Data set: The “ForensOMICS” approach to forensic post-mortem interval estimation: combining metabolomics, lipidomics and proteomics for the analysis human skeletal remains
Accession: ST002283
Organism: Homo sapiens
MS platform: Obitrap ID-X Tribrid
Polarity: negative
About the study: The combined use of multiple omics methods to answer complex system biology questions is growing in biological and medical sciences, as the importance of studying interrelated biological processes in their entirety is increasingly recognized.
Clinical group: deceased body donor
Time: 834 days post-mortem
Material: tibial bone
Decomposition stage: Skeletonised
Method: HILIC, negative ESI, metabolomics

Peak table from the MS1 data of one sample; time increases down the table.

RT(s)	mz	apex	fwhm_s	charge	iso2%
268	413.270	2.8e4	6	-	-
268	377.294	7.8e4	6	1	-
268	1065.634	7.6e4	8	1	57
268	440.289	4.1e4	6	1	-
268	1040.606	3.0e4	8	1	-
269	1076.652	4.8e4	9	-	-
269	539.466	4.3e4	10	-	-
270	487.331	5.5e4	4	-	-
270	580.471	4.6e4	6	1	-
270	1033.785	3.6e4	6	1	-
270	446.261	3.5e4	6	-	-
271	653.454	5.1e4	6	1	-
271	684.337	4.6e4	9	1	-
271	398.370	3.6e4	24	-	-
272	536.502	9.7e4	7	1	-
272	556.467	4.3e4	6	1	-
273	539.477	3.5e4	6	-	-
274	789.571	1.1e5	12	-	-
274	556.878	3.4e4	12	-	-
274	497.398	2.9e4	7	-	-
274	727.511	9.4e4	8	1	37
274	903.547	5.4e4	12	1	-
274	403.309	3.4e4	6	1	-
275	851.517	8.0e4	8	1	24
275	805.526	4.1e4	6	1	-
275	662.839	3.9e4	43	-	-
275	779.543	6.4e4	14	-	-
275	790.574	5.4e4	13	-	-
276	649.499	7.3e4	7	1	-
276	579.496	8.7e4	6	1	-
276	1039.611	4.8e4	15	1	65
276	593.403	3.0e4	6	-	-
277	1123.665	5.4e4	7	1	25
277	1135.703	3.8e4	7	1	-
278	1113.635	7.2e4	6	1	56
278	580.528	3.3e4	5	-	-
279	619.307	1.5e5	6	1	16
279	522.320	8.0e4	6	1	-
279	473.361	5.5e4	8	-	-
279	562.518	4.4e4	17	1	-
281	559.518	5.8e4	8	1	-
281	1025.673	3.5e4	9	1	-
281	1035.702	5.9e4	7	1	-
283	418.286	7.0e4	5	1	35
283	496.302	5.7e4	5	-	-
283	1076.651	4.2e4	13	-	-
283	542.292	9.3e4	5	1	-
283	1089.680	8.9e4	9	1	-
283	1056.638	5.2e4	7	-	-
283	602.479	4.9e4	7	-	-
284	1054.639	1.4e5	7	-	-
285	1177.641	6.3e4	8	1	49
285	497.351	3.8e4	6	-	-
285	553.329	3.8e4	25	-	-
285	1106.670	3.6e4	12	-	-
286	1055.636	1.3e5	7	-	-
286	1063.662	1.1e5	7	1	20
286	597.409	8.6e4	6	1	-
286	715.489	5.7e4	6	1	45
286	401.923	3.4e4	75	-	-
286	711.386	4.4e4	5	1	-
287	614.399	5.3e4	6	1	-
287	605.440	4.7e4	9	1	-
287	461.304	4.5e4	6	1	-
287	587.381	3.2e4	6	-	-
287	819.542	3.4e4	6	-	-
287	1119.712	3.2e4	7	1	-
288	741.527	1.2e5	5	1	33
288	865.532	9.6e4	6	1	-
291	891.548	1.2e5	10	1	32
291	1127.651	7.8e4	8	-	-
291	726.384	6.2e4	22	-	-
291	1138.684	5.2e4	7	-	-
291	767.542	1.4e5	9	1	43
291	845.558	5.6e4	9	1	-
291	518.337	2.8e4	5	-	-
292	794.561	6.5e4	8	1	-
292	983.710	3.5e4	4	1	-
292	816.583	3.1e4	6	1	-
293	947.665	7.2e4	5	1	51
293	974.684	8.5e4	4	1	30
293	461.361	7.6e4	7	1	-
293	1137.680	7.5e4	9	-	-
293	957.694	6.2e4	5	1	-
293	1129.653	5.5e4	8	1	-
293	973.682	4.5e4	5	-	-
294	1112.668	6.5e4	7	-	-
294	1000.700	3.4e4	4	1	-
294	656.823	4.1e4	85	-	-
294	467.303	3.6e4	11	-	-
295	776.550	6.0e4	7	-	-
295	805.527	1.6e5	6	1	-
295	459.284	1.4e5	6	1	-
295	501.393	8.2e4	6	1	-
295	1128.655	5.9e4	9	-	-
295	556.271	5.9e4	7	1	-
295	505.330	5.0e4	4	1	-
295	807.581	4.0e4	5	1	-
295	558.450	3.1e4	6	-	-
295	1113.671	2.9e4	5	-	-
296	721.523	1.2e5	7	1	17
296	1101.635	9.8e4	6	1	77
296	802.567	9.2e4	8	1	-
296	1111.664	8.1e4	7	-	-
296	646.477	7.4e4	8	1	-
296	717.549	5.7e4	5	1	-
296	510.281	5.2e4	6	-	-
296	784.518	4.1e4	4	1	-
296	432.265	3.8e4	5	-	-
296	467.444	3.3e4	6	1	-
296	881.503	3.2e4	6	1	-
297	875.538	3.0e4	8	1	-
297	1092.668	2.9e4	6	-	-
297	1096.671	5.3e4	9	-	-
297	575.346	3.7e4	5	-	-
298	1106.654	3.4e4	4	1	-
298	605.334	4.7e4	29	-	-
298	1120.686	3.3e4	7	1	-
299	1077.680	1.5e5	10	-	-
299	1103.696	9.6e4	7	1	28
299	1080.638	6.9e4	7	-	-
299	1097.672	3.1e4	4	-	-
299	653.508	1.2e5	7	1	-
299	1091.666	6.4e4	7	-	-
299	1053.617	5.7e4	7	1	56
299	1082.641	3.1e4	8	-	-
300	719.484	1.7e5	7	1	15
300	1191.657	9.2e4	8	1	34
300	458.419	3.8e4	11	-	-
300	607.419	3.4e4	8	1	-
301	1078.683	1.0e5	9	1	-
302	693.529	4.0e4	7	1	-
302	445.219	3.6e4	18	-	-
303	626.534	4.6e4	7	1	-
303	544.456	3.1e4	5	-	-
303	1051.716	2.9e4	7	-	-
304	616.505	3.4e4	5	1	-
304	672.414	6.0e4	5	1	-
304	524.362	5.5e4	5	-	-
304	689.402	3.9e4	5	1	-
304	789.573	3.9e4	8	-	-
304	786.391	2.9e4	3	-	-
305	545.419	6.5e4	7	-	-
305	1024.698	6.4e4	7	1	-
305	656.882	4.5e4	123	-	-
307	579.497	4.4e4	7	-	-
307	787.474	3.0e4	10	-	-
308	499.413	5.8e4	19	1	-
308	821.549	5.7e4	9	-	-
308	863.538	5.2e4	7	1	-
308	851.480	3.4e4	7	1	-
308	785.476	2.9e4	9	-	-
308	1141.667	4.1e4	5	-	-
309	705.549	9.7e4	8	1	20
309	1143.671	3.2e4	10	-	-
309	889.553	9.3e4	9	-	-
309	650.461	6.6e4	6	1	-
309	878.498	3.7e4	9	-	-
309	733.570	3.5e4	7	-	-
309	771.580	3.0e4	6	-	-
309	1025.749	2.9e4	4	-	-
310	870.181	6.2e4	5	1	-
310	648.492	3.4e4	11	-	-
311	894.201	1.6e5	6	1	76
311	993.187	3.7e4	6	-	-
311	992.189	3.6e4	8	-	-
311	764.532	3.0e4	6	-	-
312	1125.680	1.2e5	9	1	-
312	867.183	1.0e5	6	1	88
312	1142.671	4.8e4	7	-	-
312	1198.001	3.5e4	6	1	-
312	943.636	3.0e4	10	-	-
312	1115.651	1.1e5	9	1	63
312	821.597	8.9e4	13	1	-
312	877.495	6.7e4	9	-	-
312	466.432	6.3e4	9	-	-
312	890.556	5.3e4	10	-	-
312	818.589	4.8e4	9	-	-
312	811.492	4.6e4	9	-	-
312	813.490	4.3e4	12	1	-
312	991.188	5.3e4	5	-	-
312	839.494	5.0e4	6	1	-
312	469.320	3.4e4	5	-	-
313	771.547	1.1e5	10	-	-
313	725.518	4.2e4	6	1	-
313	848.568	2.9e4	9	-	-
313	715.489	5.5e4	6	1	44
313	1127.688	2.9e4	7	-	-
314	566.476	5.6e4	6	1	-
315	871.578	5.1e4	14	1	-
315	1066.710	3.4e4	7	1	-
315	1138.682	3.2e4	12	-	-
315	1003.712	3.0e4	5	-	-
315	491.445	1.2e5	9	1	-
315	825.583	3.5e4	7	-	-
317	1091.693	1.1e5	7	1	-
317	505.330	8.3e4	6	1	-
317	793.558	7.7e4	8	-	-
318	1067.634	8.8e4	7	-	-
318	1094.663	7.4e4	7	-	-
318	1069.635	4.9e4	7	-	-
318	855.505	4.3e4	5	1	-
318	977.696	4.1e4	7	-	-
318	844.412	3.1e4	11	-	-
319	1081.667	1.6e5	6	1	-
319	459.325	1.1e5	7	1	-
319	787.518	5.9e4	6	1	-
319	1093.668	5.7e4	10	-	-
319	495.301	5.1e4	7	-	-
319	1084.669	4.5e4	7	-	-
319	1108.685	4.2e4	7	1	-
319	1137.680	3.9e4	9	-	-
319	1089.660	9.8e4	6	1	-
319	917.564	5.6e4	7	1	-
319	453.429	3.6e4	7	-	-
319	820.579	3.6e4	12	-	-
320	803.587	1.6e5	9	-	-
320	1063.644	1.6e5	6	1	-
320	1068.637	5.1e4	7	-	-
320	1053.615	3.2e4	6	-	-
321	646.477	3.7e4	7	1	-
321	646.853	3.7e4	8	-	-
322	503.445	3.0e4	6	-	-
323	549.450	9.5e4	7	1	-
323	621.434	4.4e4	9	1	-
323	927.561	3.7e4	9	-	-
323	730.825	3.0e4	11	-	-
323	801.490	2.9e4	6	-	-
324	719.564	1.0e5	8	1	-
324	877.553	5.8e4	9	-	-
324	1189.750	5.8e4	6	-	-
324	639.456	5.5e4	9	-	-
324	1085.914	4.9e4	6	1	-
324	467.445	4.3e4	15	1	-
324	809.513	4.0e4	9	1	-
325	857.563	4.0e4	9	1	-
325	1040.766	3.1e4	10	-	-
325	891.510	1.1e5	6	-	-
325	832.604	9.1e4	7	-	-
325	813.534	7.9e4	5	-	-
325	878.557	4.2e4	6	-	-
325	1190.753	3.8e4	8	-	-
325	866.498	3.8e4	5	-	-
326	903.569	1.2e5	8	1	-
326	612.437	7.4e4	12	-	-
326	827.507	6.9e4	10	-	-
326	825.507	6.0e4	8	1	-
326	865.496	4.0e4	7	-	-
327	892.513	6.9e4	6	-	-
327	886.596	4.5e4	13	-	-
327	814.536	2.9e4	7	-	-
327	1191.764	7.2e4	5	-	-
327	1039.763	3.7e4	11	-	-
327	833.601	3.0e4	8	-	-
329	1129.667	7.3e4	6	1	84
329	1139.696	6.9e4	6	1	-
329	739.533	5.3e4	6	-	-
329	729.505	4.9e4	6	-	-
329	828.509	3.9e4	11	-	-
329	613.441	3.0e4	10	-	-
329	537.898	2.8e4	58	-	-
329	680.471	5.7e4	7	-	-
329	1192.768	5.6e4	6	1	-
329	957.651	4.8e4	9	-	-
329	614.434	4.4e4	3	-	-
329	481.378	4.0e4	3	-	-
329	488.891	3.4e4	17	-	-
329	532.443	2.9e4	3	-	-
330	561.453	1.1e5	6	1	-
330	446.374	5.8e4	7	1	-
330	531.439	4.6e4	6	-	-
331	751.556	5.6e4	7	1	-
331	741.528	4.9e4	6	-	-
331	614.497	3.3e4	5	-	-
331	624.865	3.1e4	22	-	-
331	678.812	3.0e4	4	-	-
332	634.343	2.9e4	20	-	-
333	807.574	1.2e5	9	-	-
334	885.593	7.8e4	16	-	-
334	579.496	5.3e4	8	1	-
334	974.664	4.3e4	5	-	-
334	660.458	1.6e5	12	1	18
334	658.505	8.6e4	5	1	-
334	932.582	7.6e4	7	1	-
334	834.593	3.9e4	10	-	-
334	1107.682	3.8e4	8	1	61
334	724.809	3.2e4	49	-	-
334	845.414	3.1e4	14	1	-
335	841.576	3.5e4	7	1	-
336	931.579	1.0e5	7	-	-
336	1081.664	3.3e4	10	-	-
336	1097.682	2.9e4	7	-	-
336	1093.668	5.3e4	8	1	-
336	1091.680	3.6e4	6	-	-
337	1105.709	3.8e4	6	-	-
338	1095.677	6.9e4	7	1	-
338	605.439	3.8e4	6	1	-
338	853.510	8.8e4	6	1	33
338	469.911	2.9e4	4	-	-
339	405.325	6.6e4	6	1	-
339	739.534	7.8e4	7	1	-
339	526.445	7.2e4	6	1	-
339	543.436	4.5e4	6	1	-
339	1067.630	4.4e4	6	1	-
339	516.417	3.5e4	6	-	-
339	1092.682	3.2e4	6	-	-
339	468.321	3.1e4	5	1	-
340	756.523	1.3e5	6	1	-
340	570.482	9.0e4	5	1	-
340	807.520	7.0e4	6	1	-
340	543.463	4.5e4	5	1	34
340	667.469	9.5e4	6	1	-
341	557.479	1.1e5	6	1	40
341	553.492	7.6e4	7	1	-
342	580.451	6.3e4	6	1	-
342	822.448	4.3e4	5	1	-
343	605.472	1.1e5	6	1	-
343	702.459	9.2e4	6	1	-
343	754.461	8.6e4	6	1	-
343	542.476	5.6e4	5	-	-
343	513.429	4.9e4	8	-	-
343	656.469	4.2e4	5	1	-
343	833.559	3.0e4	9	1	-
343	879.548	7.1e4	10	1	-
343	579.456	7.0e4	6	-	-
343	564.534	5.0e4	6	1	-
343	559.434	3.1e4	7	-	-
343	724.870	3.1e4	85	-	-
343	377.242	2.9e4	8	-	-
344	755.542	9.0e4	7	1	44
344	721.547	4.2e4	7	-	-
344	779.586	3.6e4	5	-	-
344	525.406	3.0e4	8	-	-
345	765.572	1.5e5	8	1	-
345	535.434	1.2e5	6	1	-
345	760.555	9.7e4	7	1	-
345	489.429	8.9e4	5	1	-
345	409.309	8.0e4	5	-	-
345	552.461	7.9e4	6	1	-
345	644.848	4.5e4	8	-	-
345	410.312	3.6e4	5	-	-
345	552.424	3.3e4	5	-	-
346	569.451	4.3e4	8	1	-
346	666.437	3.9e4	6	-	-
346	750.525	3.3e4	6	-	-
347	542.432	4.8e4	6	-	-
348	1141.668	4.7e4	6	1	43
348	1151.696	3.0e4	6	1	-
349	646.477	7.5e4	7	1	-
349	601.273	2.9e4	8	-	-
350	806.620	3.8e4	7	-	-
350	835.530	4.2e4	7	1	-
351	751.533	6.9e4	6	1	-
353	605.334	5.8e4	47	-	-
353	673.517	3.2e4	3	-	-
353	850.577	3.1e4	8	-	-
353	1107.682	1.0e5	8	1	54
353	805.619	6.2e4	22	-	-
353	1117.711	5.2e4	7	1	41
353	645.495	3.7e4	7	-	-
354	801.534	4.7e4	6	1	-
354	672.514	4.2e4	5	-	-
354	1081.667	1.2e5	7	-	-
354	655.524	7.3e4	5	1	-
354	1083.668	6.3e4	7	-	-
354	633.411	5.3e4	6	1	-
354	711.427	3.1e4	4	-	-
354	869.521	2.9e4	4	-	-
355	757.417	9.5e4	5	1	20
355	1091.691	6.9e4	8	-	-
355	660.430	6.9e4	5	1	-
355	490.378	5.7e4	5	-	-
356	767.529	6.5e4	6	1	-
356	511.276	6.2e4	6	1	-
356	410.341	3.2e4	6	-	-
356	723.539	3.0e4	5	-	-
356	1082.670	7.2e4	7	-	-
356	823.530	5.2e4	12	-	-
356	1084.669	3.6e4	7	-	-
356	658.288	2.9e4	24	-	-
357	412.121	7.3e4	48	-	-
357	517.297	6.2e4	57	-	-
357	1092.695	4.0e4	7	1	-
357	707.501	3.1e4	14	-	-
359	671.463	4.1e4	11	1	-
359	674.473	4.1e4	6	-	-
359	873.590	1.2e5	6	1	-
359	822.593	8.7e4	6	1	-
359	893.563	7.6e4	5	1	-
359	844.614	3.8e4	7	1	-
359	593.523	3.0e4	15	1	-
359	847.573	3.0e4	5	1	-
360	779.587	1.6e5	5	1	-
360	769.557	7.8e4	6	1	56
361	1155.682	7.2e4	6	-	-
361	636.480	6.5e4	14	1	-
361	721.499	3.4e4	5	-	-
361	1165.711	4.1e4	7	1	-
362	1156.686	3.9e4	8	1	-
362	718.852	3.8e4	34	-	-
